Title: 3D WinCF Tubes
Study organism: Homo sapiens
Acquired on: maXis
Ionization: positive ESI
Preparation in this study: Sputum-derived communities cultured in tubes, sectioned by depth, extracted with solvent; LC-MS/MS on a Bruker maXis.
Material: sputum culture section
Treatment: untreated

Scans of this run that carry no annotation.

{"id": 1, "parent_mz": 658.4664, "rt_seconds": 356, "mz_values": [161.017,228.754,241.130,244.264,244.302,245.264,248.887,278.894,281.162,306.018,319.027,342.829,347.167,356.279,396.873,411.036,415.931,422.909,431.880,437.190,467.283,470.141,471.120,506.189,511.125,525.212,565.136,640.033], "intensity_values": [6,10,8,100,10,19,6,5,6,6,8,5,7,6,6,8,6,6,8,16,7,5,5,7,7,6,8,6]}

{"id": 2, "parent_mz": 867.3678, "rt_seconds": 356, "mz_values": [87.101,140.069,157.939,174.785,184.069,185.047,200.950,238.289,240.914,276.938,281.723,309.117,324.999,365.105,381.932,426.961,437.185,438.189,439.673,453.166,453.354,454.169,455.163,603.525,605.558,764.948,790.945,827.079], "intensity_values": [11,9,6,8,8,7,6,7,7,8,6,9,8,8,9,8,18,11,8,100,6,37,19,8,6,7,7,7]}

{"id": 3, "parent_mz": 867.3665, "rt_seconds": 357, "mz_values": [120.988,158.024,195.001,307.139,326.761,348.937,360.075,366.969,403.802,415.214,420.089,437.184,437.244,438.185,438.217,453.167,453.943,454.170,455.169,455.944,456.241,457.340,574.813,577.346,629.052,716.064,786.507,831.258], "intensity_values": [6,6,6,4,5,4,6,4,6,4,4,10,6,4,6,100,8,37,18,5,4,5,4,4,4,4,4,4]}

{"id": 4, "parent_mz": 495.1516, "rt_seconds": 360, "mz_values": [91.054,98.978,158.968,175.951,176.062,225.121,245.066,250.171,256.910,269.111,278.091,310.121,312.204,325.941,341.233,353.317,381.027,382.118,435.983,436.938,437.191,437.268,438.194,439.219,440.198,453.184,456.100,471.033], "intensity_values": [7,7,5,6,7,9,8,6,9,7,6,6,6,6,6,5,7,7,6,5,100,8,20,12,6,6,5,6]}

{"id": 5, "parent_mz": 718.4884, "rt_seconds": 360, "mz_values": [119.084,170.797,203.120,255.255,256.270,263.234,285.186,302.270,304.285,305.291,306.275,309.114,416.239,437.190,438.196,439.192,440.987,447.065,464.258,489.130,573.188,573.831,575.510,577.515,577.594,588.755,599.794,635.143], "intensity_values": [6,6,6,7,9,6,8,7,100,32,6,6,7,21,14,6,8,8,7,6,6,6,8,13,8,6,6,6]}

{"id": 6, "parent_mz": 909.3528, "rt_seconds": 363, "mz_values": [174.110,200.111,204.972,233.049,243.267,255.211,286.935,299.154,388.000,412.912,437.193,438.082,438.197,439.203,454.179,473.158,490.181,491.134,495.156,496.147,498.157,499.125,499.164,515.155,565.079,588.784,631.037,776.127], "intensity_values": [4,4,5,4,4,4,4,6,6,4,100,4,19,4,4,4,5,9,15,11,4,4,29,5,5,5,5,4]}

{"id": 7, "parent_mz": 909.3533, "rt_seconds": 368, "mz_values": [91.947,251.061,306.091,403.186,415.210,422.034,422.160,435.813,437.193,437.885,438.196,438.268,439.198,440.869,491.065,491.127,495.151,495.250,496.148,497.143,498.137,499.164,500.138,500.169,517.196,587.111,867.366,896.382], "intensity_values": [4,4,4,3,3,5,4,4,100,4,29,4,4,3,4,12,24,4,5,6,4,28,4,5,3,4,4,3]}

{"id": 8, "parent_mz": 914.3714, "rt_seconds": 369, "mz_values": [126.129,185.009,274.117,282.801,331.032,352.771,416.357,425.775,437.192,438.197,438.315,439.203,440.011,453.153,454.497,495.147,496.151,497.151,498.160,499.162,500.167,501.164,502.174,503.159,505.183,693.619,712.217,719.003], "intensity_values": [12,9,10,10,13,9,12,12,100,88,12,33,10,10,10,30,19,25,18,68,24,42,13,10,10,14,10,11]}

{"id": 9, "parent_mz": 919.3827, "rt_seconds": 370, "mz_values": [277.074,342.104,370.026,371.038,377.902,428.882,437.039,437.191,438.198,466.115,481.297,499.170,500.187,503.148,504.768,505.179,610.234,665.287,725.960,782.632,787.053,792.590,804.262,827.090,832.903,836.642,875.010,876.357], "intensity_values": [17,13,26,16,17,13,23,100,14,19,15,14,19,22,13,21,16,14,17,20,15,18,14,20,15,14,15,14]}

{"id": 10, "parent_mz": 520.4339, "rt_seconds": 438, "mz_values": [125.036,146.031,162.045,165.037,176.075,176.106,184.076,198.997,204.986,206.897,225.099,240.053,240.821,242.282,242.818,243.288,244.114,244.292,244.994,254.018,259.007,259.968,301.135,305.288,335.186,337.198,341.303,407.970], "intensity_values": [6,7,5,8,5,5,16,7,8,8,7,7,4,100,6,16,5,8,4,5,8,7,5,10,7,6,5,5]}

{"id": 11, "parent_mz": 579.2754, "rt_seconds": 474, "mz_values": [119.089,120.089,128.117,138.141,145.038,176.048,184.079,200.131,246.883,274.134,293.205,293.763,298.244,307.233,320.303,322.170,405.205,423.276,437.182,439.402,489.196,497.244,500.174,512.893,560.302,561.265,576.419,579.275], "intensity_values": [11,7,6,6,6,6,6,9,6,11,6,6,9,6,6,10,7,8,7,6,7,8,6,6,6,8,8,100]}

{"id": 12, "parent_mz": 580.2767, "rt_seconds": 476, "mz_values": [107.007,119.091,128.951,206.894,223.148,244.994,251.134,254.154,264.258,274.087,292.157,292.888,391.308,397.371,408.420,439.425,440.402,445.202,448.255,488.281,492.750,499.227,507.307,538.981,540.311,562.271,578.263,580.273], "intensity_values": [25,19,39,19,31,36,27,37,31,29,38,38,23,25,21,20,26,34,26,29,21,28,20,19,31,21,29,100]}

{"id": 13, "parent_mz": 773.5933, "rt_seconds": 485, "mz_values": [56.088,81.070,90.883,116.073,125.127,141.070,147.112,172.135,184.072,186.051,186.081,264.269,277.289,282.273,308.293,310.342,449.413,482.322,503.286,525.134,563.558,575.564,592.560,596.959,601.499,628.533,629.550,754.499], "intensity_values": [5,6,5,6,5,5,5,5,100,5,6,12,5,5,5,5,5,6,5,5,5,5,7,6,5,10,5,5]}

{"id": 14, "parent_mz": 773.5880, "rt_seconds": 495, "mz_values": [81.070,149.171,165.163,184.073,185.078,186.083,252.238,264.266,264.322,265.251,271.261,307.285,339.293,353.324,363.121,367.228,386.268,410.890,482.313,574.555,594.579,628.568,628.622,630.560,632.581,633.576,634.572,773.600], "intensity_values": [5,5,5,100,20,5,6,23,7,9,5,5,5,5,5,6,5,5,5,6,7,6,5,5,5,6,6,6]}

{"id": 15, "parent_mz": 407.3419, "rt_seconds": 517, "mz_values": [85.105,108.133,123.118,125.013,126.007,133.085,137.131,153.068,184.072,184.892,194.017,205.191,216.921,219.066,233.031,252.064,262.261,263.796,264.273,277.193,317.165,331.275,337.181,363.307,369.142,391.328,405.320,407.342], "intensity_values": [7,8,8,7,7,8,7,6,35,6,6,6,5,5,9,8,6,5,19,8,5,5,7,8,5,7,5,100]}

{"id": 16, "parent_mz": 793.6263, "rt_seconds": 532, "mz_values": [86.111,112.121,136.077,146.983,166.163,167.069,184.074,185.078,206.154,209.016,221.175,236.164,250.175,251.178,265.250,342.310,355.881,363.349,406.394,572.346,582.348,589.524,605.553,606.552,611.509,614.498,675.617,737.460], "intensity_values": [11,16,11,18,11,11,100,45,21,12,16,11,24,13,18,13,14,11,11,12,11,10,25,30,13,11,11,13]}

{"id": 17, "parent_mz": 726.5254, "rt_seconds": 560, "mz_values": [115.071,116.069,117.090,118.095,175.130,176.144,184.072,204.096,233.174,234.168,258.157,291.214,337.275,361.275,389.254,407.308,447.019,464.854,503.344,537.488,550.520,551.502,553.503,556.230,585.530,599.434,685.448,686.428], "intensity_values": [13,13,10,11,26,10,100,13,27,12,13,16,13,14,12,15,11,10,10,15,11,10,10,11,12,10,11,11]}

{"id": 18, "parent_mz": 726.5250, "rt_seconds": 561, "mz_values": [87.047,117.093,146.111,146.983,157.104,167.097,175.133,184.072,186.125,206.121,215.142,233.174,271.229,291.206,302.713,349.264,356.290,365.266,377.814,378.757,400.720,447.335,465.347,488.322,503.309,537.488,627.537,691.360], "intensity_values": [14,33,17,14,18,17,42,100,28,12,14,20,13,18,14,13,14,13,13,12,13,13,16,13,12,14,13,12]}

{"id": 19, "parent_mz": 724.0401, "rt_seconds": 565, "mz_values": [87.041,117.090,120.970,133.086,157.103,175.137,184.073,185.077,186.123,204.161,216.104,233.176,258.160,291.219,327.285,339.299,377.253,407.291,537.497,540.459,545.489,551.492,579.529,605.553,616.471,685.437,720.566,721.579], "intensity_values": [7,11,9,12,9,27,100,17,8,7,8,9,7,8,7,10,8,8,17,9,7,8,13,12,7,7,13,22]}

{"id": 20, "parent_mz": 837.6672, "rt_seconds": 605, "mz_values": [85.881,86.094,99.080,119.084,146.977,147.988,161.080,179.116,184.073,185.078,204.125,240.241,261.178,264.269,280.896,442.299,506.225,594.679,657.521,721.482,725.579,778.609,780.577,781.570,782.577,833.752,834.668,837.663], "intensity_values": [25,19,20,23,20,19,19,18,96,28,20,19,21,30,23,20,18,19,22,21,19,20,29,21,23,20,37,100]}

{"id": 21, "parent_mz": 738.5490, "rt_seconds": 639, "mz_values": [57.960,97.100,119.091,131.098,180.882,184.074,184.110,185.076,212.108,311.257,327.955,333.192,339.301,398.304,465.373,486.816,489.506,552.489,599.503,601.508,615.511,619.516,620.533,671.480,720.742,735.639,736.624,738.551], "intensity_values": [6,4,5,5,7,34,5,11,6,5,5,5,5,4,5,5,6,5,10,8,5,4,5,5,4,5,4,100]}

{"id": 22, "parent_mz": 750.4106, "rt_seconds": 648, "mz_values": [95.091,123.118,145.098,156.989,167.141,184.074,203.130,250.181,253.070,253.097,261.175,283.253,326.279,337.276,367.285,389.247,504.201,508.262,523.187,560.980,563.497,570.521,589.093,694.515,709.381,710.386,711.378,712.375], "intensity_values": [16,15,18,15,19,51,24,15,46,16,18,20,15,18,15,20,16,18,19,19,15,16,15,15,100,29,50,44]}

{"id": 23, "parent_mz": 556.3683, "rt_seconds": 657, "mz_values": [87.043,113.134,128.117,133.088,158.970,170.143,177.110,200.967,203.131,206.108,221.136,233.188,242.293,253.109,254.281,271.280,282.296,284.267,298.274,355.186,370.265,371.119,371.299,429.331,458.390,519.531,554.419,554.577], "intensity_values": [83,56,67,50,60,62,51,55,96,54,56,52,52,51,56,61,55,100,62,54,51,53,61,80,54,52,71,96]}

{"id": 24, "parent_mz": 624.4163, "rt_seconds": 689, "mz_values": [91.978,95.089,115.089,135.000,251.043,252.268,254.259,264.268,284.267,296.263,313.262,340.353,383.147,395.065,439.201,440.207,495.264,495.331,496.273,497.277,511.161,547.004,551.325,552.333,552.429,592.499,607.396,608.387], "intensity_values": [7,10,8,7,8,11,8,28,8,7,7,9,7,6,35,11,100,7,29,21,9,7,53,26,7,6,27,19]}

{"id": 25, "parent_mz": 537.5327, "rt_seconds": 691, "mz_values": [128.877,132.982,147.064,149.044,164.061,190.911,194.840,208.028,226.250,232.979,239.090,254.248,256.262,264.266,274.268,281.053,281.294,282.279,283.287,299.063,299.307,300.307,326.968,344.986,362.027,415.044,438.260,485.478], "intensity_values": [7,6,21,19,7,6,7,7,7,6,8,8,11,8,6,12,19,100,9,25,15,6,12,10,6,7,7,7]}

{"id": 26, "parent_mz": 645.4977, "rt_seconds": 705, "mz_values": [88.048,95.089,115.073,135.003,137.067,138.097,158.125,161.086,175.130,185.193,221.146,262.255,264.267,280.264,282.279,307.126,359.088,376.984,426.429,453.021,488.178,507.305,542.413,569.361,570.334,577.520,608.423,642.547], "intensity_values": [10,16,14,15,13,11,12,12,11,12,14,13,10,12,12,15,12,13,11,12,12,11,14,11,12,11,100,11]}

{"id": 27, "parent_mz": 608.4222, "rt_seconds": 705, "mz_values": [90.976,137.130,145.096,177.128,198.857,199.166,206.895,208.104,259.165,280.261,282.275,282.315,300.308,313.274,327.335,358.697,391.680,415.134,438.496,480.196,485.183,528.376,543.442,563.546,565.282,605.340,606.799,608.424], "intensity_values": [5,3,3,6,3,3,3,4,5,4,10,3,4,7,7,4,4,3,4,4,3,3,3,5,5,4,4,100]}

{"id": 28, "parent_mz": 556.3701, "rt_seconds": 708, "mz_values": [90.974,95.083,108.088,109.107,156.136,209.983,215.128,216.921,218.914,240.021,243.073,252.270,254.279,255.298,264.267,265.135,265.274,266.284,272.258,282.277,283.263,283.271,299.059,309.220,310.974,366.205,423.176,506.495], "intensity_values": [15,19,13,14,10,12,28,23,10,14,12,31,13,11,100,16,37,11,13,30,13,11,10,10,13,11,11,12]}

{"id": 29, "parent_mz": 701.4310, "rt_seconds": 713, "mz_values": [86.100,131.030,141.096,163.146,180.102,184.073,300.059,300.879,355.060,361.313,370.362,371.110,395.207,395.381,455.202,558.555,564.564,576.488,585.511,589.532,600.500,645.372,645.462,646.370,647.382,649.710,661.395,699.578], "intensity_values": [10,7,9,7,9,100,9,8,8,7,8,8,7,8,9,7,8,10,8,10,9,61,8,37,13,8,8,7]}

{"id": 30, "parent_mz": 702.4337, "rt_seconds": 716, "mz_values": [65.897,96.119,181.122,184.071,203.050,203.137,215.165,311.263,333.210,334.208,335.212,341.307,412.367,416.304,481.239,510.549,513.255,565.561,606.566,618.551,631.485,634.403,645.368,645.432,646.373,647.370,686.390,700.585], "intensity_values": [7,7,5,43,6,6,6,5,7,7,5,7,7,5,8,7,7,6,6,6,8,6,100,9,38,14,9,8]}

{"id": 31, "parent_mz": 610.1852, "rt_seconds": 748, "mz_values": [139.155,147.066,149.046,221.085,239.096,240.104,252.267,255.119,258.170,268.003,276.128,281.050,282.053,284.051,285.009,286.011,287.002,299.058,301.062,310.310,327.337,355.072,356.074,357.070,359.032,400.982,401.988,415.040], "intensity_values": [13,25,14,34,37,13,19,12,12,19,13,35,21,12,32,14,13,25,12,47,16,100,61,21,14,41,15,17]}

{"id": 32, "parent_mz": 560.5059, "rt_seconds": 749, "mz_values": [94.023,123.120,156.076,196.865,225.130,226.956,242.282,291.176,297.310,299.990,308.300,310.300,312.369,317.194,413.263,464.974,490.705,491.352,513.339,515.318,516.352,517.405,521.010,544.547,552.551,557.613,558.566,560.507], "intensity_values": [23,11,16,13,16,10,11,15,12,11,11,18,18,15,12,16,13,13,12,12,10,14,18,13,12,11,14,100]}

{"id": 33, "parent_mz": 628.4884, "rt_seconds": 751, "mz_values": [115.085,132.872,157.118,167.081,169.089,180.099,191.186,245.230,264.280,269.192,270.237,291.101,313.276,333.288,417.241,419.404,432.234,436.485,446.220,559.755,560.502,561.422,561.503,562.506,575.493,625.295,625.619,626.898], "intensity_values": [8,11,9,10,9,11,8,10,13,12,9,9,10,9,9,9,8,10,8,9,100,8,45,14,10,9,10,12]}

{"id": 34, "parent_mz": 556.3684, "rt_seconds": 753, "mz_values": [90.970,133.085,134.092,157.143,163.145,177.110,203.119,205.140,206.111,216.924,233.741,242.300,249.156,268.270,270.972,283.165,284.991,288.276,313.057,315.302,415.208,429.285,489.269,509.413,515.005,553.560,554.442,554.558], "intensity_values": [24,31,28,41,25,26,37,38,25,28,36,27,30,25,31,26,41,35,29,27,29,36,26,30,32,27,35,100]}

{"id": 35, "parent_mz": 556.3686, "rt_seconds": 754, "mz_values": [112.126,124.933,131.082,133.088,146.981,175.026,176.064,184.206,191.071,197.183,199.131,215.159,216.926,240.143,242.285,270.247,273.946,282.270,295.179,311.284,355.063,361.018,447.325,494.331,509.378,517.553,554.439,554.564], "intensity_values": [47,58,65,67,40,57,46,45,53,57,50,54,53,51,59,43,61,54,60,57,45,49,61,46,61,50,47,100]}

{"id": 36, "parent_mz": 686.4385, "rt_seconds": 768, "mz_values": [131.045,219.125,248.896,251.083,260.246,267.164,272.861,288.155,294.943,403.082,485.710,495.157,496.269,497.263,552.329,553.343,560.491,560.536,575.527,609.391,617.513,635.388,665.453,666.462,666.673,667.626,683.379,686.439], "intensity_values": [5,5,5,5,6,7,5,5,5,5,5,5,7,7,6,7,6,6,5,11,5,5,6,5,6,5,7,100]}

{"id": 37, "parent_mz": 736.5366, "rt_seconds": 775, "mz_values": [90.974,111.082,120.966,125.002,145.091,151.107,164.008,175.137,184.074,185.076,203.126,216.926,263.240,269.251,297.886,363.060,443.025,551.319,557.903,575.512,597.468,607.392,608.394,663.435,664.462,670.603,671.617,676.598], "intensity_values": [11,13,11,10,13,10,19,17,100,14,11,13,13,11,11,11,11,18,11,10,16,19,24,11,16,10,12,10]}

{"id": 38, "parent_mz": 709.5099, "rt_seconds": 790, "mz_values": [123.104,133.007,164.004,184.071,186.074,241.147,242.854,278.212,369.347,370.421,372.164,495.264,496.274,536.269,551.324,553.345,554.328,567.557,591.544,607.390,608.395,609.411,612.492,643.523,663.453,664.465,665.449,705.561], "intensity_values": [13,14,12,28,12,11,12,13,13,11,12,100,32,13,85,16,12,11,11,70,21,22,11,30,41,20,25,11]}
